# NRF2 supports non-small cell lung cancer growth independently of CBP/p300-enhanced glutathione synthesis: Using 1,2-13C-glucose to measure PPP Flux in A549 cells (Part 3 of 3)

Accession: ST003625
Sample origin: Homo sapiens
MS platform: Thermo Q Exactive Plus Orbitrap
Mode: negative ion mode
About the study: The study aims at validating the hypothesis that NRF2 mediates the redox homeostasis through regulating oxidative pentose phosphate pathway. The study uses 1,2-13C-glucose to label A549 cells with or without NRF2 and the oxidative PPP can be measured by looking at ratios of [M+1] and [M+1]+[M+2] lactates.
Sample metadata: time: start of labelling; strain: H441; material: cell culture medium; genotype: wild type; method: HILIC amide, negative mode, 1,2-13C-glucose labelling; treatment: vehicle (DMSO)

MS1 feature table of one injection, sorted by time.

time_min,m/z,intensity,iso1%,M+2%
0.17,94.029,1.1e5,-,-
0.17,188.971,1.0e5,-,-
0.17,125.034,9.5e4,-,-
0.17,268.094,9.2e4,-,-
0.17,606.851,7.9e4,-,-
0.18,196.994,2.5e5,-,-
0.18,71.013,1.8e5,-,-
0.18,87.019,8.2e4,-,-
0.18,129.018,7.9e4,-,-
0.18,140.985,3.3e5,-,-
0.18,173.957,1.3e5,-,-
0.18,256.961,9.3e4,-,-
0.19,72.008,3.2e5,-,-
0.19,313.931,3.1e5,-,-
0.19,156.000,2.9e5,-,-
0.19,195.905,2.5e5,-,-
0.19,209.934,9.1e4,-,-
0.19,124.039,8.5e4,-,-
0.19,119.016,1.2e6,-,-
0.19,129.091,6.1e5,-,-
0.19,390.847,2.0e5,-,-
0.19,105.045,1.1e5,-,-
0.19,126.055,1.0e5,-,-
0.19,312.172,1.0e5,-,-
0.19,159.914,9.8e4,-,-
0.19,248.998,9.2e4,-,-
0.19,248.944,7.6e4,-,-
0.20,154.946,1.6e5,-,-
0.20,323.961,1.0e5,-,-
0.20,130.991,1.1e6,-,-
0.20,197.092,1.3e5,-,-
0.20,143.990,1.1e5,-,-
0.20,281.983,9.9e4,-,-
0.20,135.970,1.0e6,-,-
0.20,142.050,7.7e4,-,-
0.21,278.000,2.0e5,-,-
0.21,68.013,1.8e5,-,-
0.21,87.044,8.3e5,-,-
0.21,273.883,9.3e4,-,-
0.21,143.020,8.3e4,-,-
0.22,248.990,2.8e5,-,-
0.22,97.039,1.5e5,-,-
0.22,471.943,1.1e5,-,-
0.22,116.971,1.1e5,-,-
0.22,287.984,8.0e4,-,-
0.22,101.060,1.0e6,-,-
0.22,250.981,7.7e4,-,-
0.22,249.013,7.1e4,-,-
0.23,248.846,5.3e5,-,-
0.23,105.045,1.2e5,-,-
0.23,237.950,8.2e4,-,-
0.23,220.995,7.1e4,-,-
0.23,127.000,7.3e5,6,-
0.24,109.039,1.8e5,-,-
0.24,99.019,1.4e5,-,-
0.24,127.050,1.1e5,-,-
0.24,125.899,7.5e4,-,-
0.24,135.970,1.0e6,-,-
0.24,96.008,2.0e5,-,-
0.24,248.952,1.6e5,-,-
0.24,67.029,7.3e4,-,-
0.24,154.050,7.0e4,-,-
0.25,119.016,1.0e6,-,-
0.25,100.039,9.6e4,-,-
0.25,113.034,9.6e4,-,-
0.25,111.044,8.2e4,-,-
0.25,139.039,7.2e4,-,-
0.26,200.173,7.4e4,-,-
0.26,262.988,7.2e4,-,-
0.26,268.094,8.3e4,-,-
0.27,85.003,4.5e5,-,-
0.27,197.118,7.5e4,-,-
0.27,249.100,5.1e5,-,-
0.29,135.970,1.0e6,-,-
0.30,157.050,9.9e4,-,-
0.30,292.946,8.1e4,-,-
0.30,119.016,1.0e6,-,-
0.30,101.060,9.1e5,7,-
0.30,116.971,1.0e5,-,-
0.30,208.072,7.6e4,-,-
0.30,116.929,7.5e4,-,-
0.30,143.107,5.5e5,-,-
0.31,129.091,7.0e5,-,-
0.31,328.071,1.6e5,-,-
0.31,113.060,1.0e5,-,-
0.31,115.039,3.5e5,-,-
0.32,141.091,1.4e5,-,-
0.32,119.016,1.0e6,-,-
0.32,113.023,9.6e4,-,-
0.32,159.065,8.0e4,-,-
0.33,248.846,5.0e5,-,-
0.33,302.055,1.5e5,-,-
0.33,146.907,1.5e5,-,-
0.34,119.016,1.1e6,-,-
0.34,143.070,2.5e5,-,-
0.34,85.998,2.0e5,-,-
0.34,172.957,8.2e5,-,-
0.35,116.971,1.2e5,-,-
0.35,248.994,1.4e5,-,-
0.35,266.078,7.4e4,-,-
